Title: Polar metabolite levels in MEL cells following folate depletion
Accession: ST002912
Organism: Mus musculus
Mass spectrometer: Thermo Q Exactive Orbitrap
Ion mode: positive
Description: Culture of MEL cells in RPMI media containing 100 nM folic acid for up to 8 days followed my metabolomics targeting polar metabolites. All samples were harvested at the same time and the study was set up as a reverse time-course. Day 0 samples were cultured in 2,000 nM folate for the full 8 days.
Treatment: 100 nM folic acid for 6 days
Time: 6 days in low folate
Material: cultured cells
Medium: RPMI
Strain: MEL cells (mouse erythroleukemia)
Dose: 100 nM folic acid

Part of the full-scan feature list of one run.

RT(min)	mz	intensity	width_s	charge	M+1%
1.82	476.285	2.5e5	4	-	-
1.82	437.312	2.4e5	14	-	-
1.82	355.224	2.3e5	11	-	-
1.82	526.314	2.1e5	11	1	15
1.82	285.199	2.1e5	4	-	-
1.82	446.274	2.0e5	14	-	-
1.82	536.371	1.9e5	17	1	24
1.82	500.277	1.6e5	6	-	-
1.82	378.238	1.4e5	4	-	-
1.82	406.279	1.3e5	3	-	-
1.82	353.305	1.3e5	9	-	-
1.82	358.200	4.5e5	13	-	-
1.82	316.320	3.2e5	21	1	15
1.82	335.279	2.0e5	9	-	-
1.82	382.295	6.4e4	13	-	-
1.84	84.619	8.0e5	30	-	-
1.84	814.686	7.5e5	58	-	-
1.84	87.398	7.2e5	23	-	-
1.84	546.355	6.9e5	16	-	-
1.84	359.203	6.6e5	11	-	-
1.84	585.270	4.9e5	11	-	-
1.84	279.158	4.1e5	21	-	-
1.84	78.502	3.9e5	27	-	-
1.84	749.581	3.7e5	16	-	-
1.84	599.318	3.4e5	7	-	-
1.84	502.292	3.2e5	14	1	16
1.84	728.555	3.1e5	17	-	-
1.84	488.358	3.1e5	17	-	-
1.84	311.185	2.8e5	10	-	-
1.84	363.310	2.6e5	10	-	-
1.84	288.253	2.6e5	11	-	-
1.84	330.263	2.5e5	14	-	-
1.84	722.595	2.5e5	26	-	-
1.84	532.304	2.3e5	11	-	-
1.84	332.242	2.0e5	17	-	-
1.84	415.211	2.0e5	13	-	-
1.84	474.269	2.0e5	4	-	-
1.84	332.279	1.8e5	11	-	-
1.84	581.307	1.8e5	10	-	-
1.84	421.241	1.8e5	9	-	-
1.84	331.001	1.8e5	9	3	81
1.84	333.209	1.8e5	4	-	-
1.84	294.206	1.6e5	6	-	-
1.84	460.290	1.6e5	10	-	-
1.84	297.242	1.5e5	7	-	-
1.84	358.294	1.5e5	11	-	-
1.84	314.268	1.5e5	3	-	-
1.84	416.227	1.3e5	14	-	-
1.84	538.423	1.3e5	16	-	-
1.84	386.253	1.3e5	9	-	-
1.86	568.339	7.7e5	16	-	-
1.86	356.242	4.6e5	9	1	11
1.86	352.305	4.1e5	7	-	-
1.86	256.180	3.4e5	7	-	-
1.86	521.342	3.1e5	14	-	-
1.86	358.367	3.1e5	9	-	-
1.86	360.180	3.1e5	7	-	-
1.86	376.305	3.1e5	11	-	-
1.86	328.320	3.0e5	11	-	-
1.86	339.289	3.0e5	10	-	-
1.86	464.312	2.8e5	18	1	15
1.86	372.238	2.7e5	26	-	-
1.86	280.211	2.5e5	7	-	-
1.86	723.513	2.2e5	9	-	-
1.86	289.248	1.8e5	3	-	-
1.86	378.322	1.5e5	7	-	-
1.86	360.310	1.5e5	11	-	-
1.86	384.295	1.5e5	4	-	-
1.86	374.290	1.4e5	7	-	-
1.86	361.273	1.4e5	13	-	-
1.86	358.258	1.3e5	4	-	-
1.86	296.206	1.3e5	4	-	-
1.87	498.282	3.7e5	11	1	13
1.87	290.141	1.6e5	9	-	-
1.87	538.387	1.5e5	16	-	-
1.87	359.164	6.5e4	10	-	-
1.87	526.292	5.9e4	14	-	-
1.89	380.336	7.1e5	14	-	-
1.89	480.344	6.9e5	15	1	24
1.89	466.329	6.6e5	16	-	-
1.89	438.297	6.3e5	17	-	-
1.89	360.238	4.5e5	14	-	-
1.89	526.377	4.4e5	17	-	-
1.89	102.128	4.4e5	51	-	-
1.89	404.264	3.8e5	16	-	-
1.89	402.248	2.7e5	11	-	-
1.89	404.228	2.7e5	14	-	-
1.89	272.185	2.2e5	9	-	-
1.89	388.269	2.2e5	13	-	-
1.89	374.253	2.1e5	14	-	-
1.89	468.344	2.0e5	16	-	-
1.89	400.305	2.0e5	7	-	-
1.89	302.232	1.9e5	6	-	-
1.89	548.371	1.9e5	11	-	-
1.89	214.090	1.9e5	7	-	-
1.89	316.247	1.7e5	6	-	-
1.89	364.341	1.7e5	4	-	-
1.89	416.264	1.6e5	9	-	-
1.89	432.295	1.5e5	6	-	-
1.89	372.274	1.5e5	7	-	-
1.89	432.222	1.4e5	4	-	-
1.89	434.238	1.4e5	16	-	-
1.89	348.273	1.3e5	6	-	-
1.89	400.341	1.3e5	4	-	-
1.89	388.233	2.2e5	14	-	-
1.89	263.149	1.4e5	7	-	-
1.89	460.253	6.0e4	11	-	-
1.89	398.290	5.9e4	11	-	-
1.89	370.222	5.6e4	14	-	-
1.89	379.249	5.5e4	13	-	-
1.89	492.280	5.4e4	14	-	-
1.91	356.352	5.8e5	20	1	12
1.91	284.221	5.8e5	10	1	8
1.91	583.323	3.6e5	16	-	-
1.91	302.196	3.6e5	13	-	-
1.91	280.175	2.7e5	6	-	-
1.91	200.164	2.7e5	11	-	-
1.91	239.128	2.6e5	7	-	-
1.91	348.238	2.3e5	13	-	-
1.91	244.190	2.3e5	6	-	-
1.91	418.280	1.9e5	13	-	-
1.91	272.149	1.8e5	4	-	-
1.91	350.217	1.8e5	13	-	-
1.91	448.254	1.7e5	17	-	-
1.91	269.211	1.7e5	4	-	-
1.91	294.227	1.5e5	3	-	-
1.91	461.272	1.4e5	4	-	-
1.91	400.233	1.3e5	4	-	-
1.91	416.300	1.3e5	4	-	-
1.91	315.264	1.2e5	6	-	-
1.91	386.217	1.2e5	10	-	-
1.91	266.196	1.2e5	7	-	-
1.91	408.259	1.2e5	4	-	-
1.91	448.290	1.2e5	16	-	-
1.91	430.279	1.2e5	11	-	-
1.91	267.159	1.2e5	4	-	-
1.92	406.243	2.2e5	13	-	-
1.92	450.306	1.2e5	9	-	-
1.92	490.265	5.4e4	9	-	-
1.94	158.154	7.5e5	65	-	-
1.94	510.355	7.4e5	16	1	27
1.94	300.216	5.8e5	7	-	-
1.94	331.204	4.9e5	9	-	-
1.94	348.201	4.9e5	25	1	9
1.94	758.600	4.1e5	9	-	-
1.94	192.138	3.8e5	9	-	-
1.94	360.201	3.7e5	13	-	-
1.94	346.258	3.7e5	10	-	-
1.94	374.217	3.3e5	11	-	-
1.94	420.259	3.3e5	14	-	-
1.94	274.164	3.3e5	9	-	-
1.94	344.206	2.9e5	13	-	-
1.94	316.211	2.5e5	11	-	-
1.94	207.159	2.5e5	6	-	-
1.94	309.227	2.4e5	6	-	-
1.94	547.358	2.3e5	16	-	-
1.94	358.222	1.9e5	13	-	-
1.94	542.324	1.8e5	14	-	-
1.94	308.206	1.8e5	10	-	-
1.94	270.206	1.7e5	9	-	-
1.94	519.325	1.7e5	13	-	-
1.94	330.227	1.7e5	13	-	-
1.94	303.300	1.7e5	9	-	-
1.94	284.185	1.6e5	9	-	-
1.94	297.169	1.6e5	4	-	-
1.94	344.242	1.6e5	14	-	-
1.94	448.363	1.5e5	6	-	-
1.94	462.269	1.5e5	11	-	-
1.94	482.292	1.2e5	11	-	-
1.96	234.133	6.1e5	9	-	-
1.96	454.292	5.7e5	17	1	28
1.96	330.336	4.5e5	23	-	-
1.96	288.180	4.1e5	9	-	-
1.96	329.279	3.9e5	10	-	-
1.96	508.340	3.8e5	16	1	16
1.96	260.149	3.0e5	6	-	-
1.96	418.243	2.8e5	14	-	-
1.96	276.138	2.4e5	6	-	-
1.96	500.304	2.4e5	9	-	-
1.96	255.159	2.2e5	9	-	-
1.96	887.561	2.2e5	10	-	-
1.96	483.327	2.2e5	14	-	-
1.96	288.217	2.0e5	9	-	-
1.96	302.115	1.7e5	7	-	-
1.96	392.265	1.5e5	13	-	-
1.96	432.259	1.5e5	14	-	-
1.96	342.191	1.5e5	9	-	-
1.96	342.227	1.2e5	10	-	-
1.96	346.222	4.8e5	13	1	24
1.96	518.320	4.1e5	17	-	-
1.96	464.283	2.5e5	13	1	17
1.96	439.301	1.6e5	11	-	-
1.96	534.294	7.2e4	16	-	-
1.96	452.312	6.3e4	14	-	-
1.96	446.238	5.9e4	17	-	-
1.98	364.232	6.1e5	11	1	23
1.98	564.358	4.3e5	12	-	-
1.98	517.330	3.5e5	13	-	-
1.98	799.669	3.4e5	51	-	-
1.98	352.232	3.1e5	10	-	-
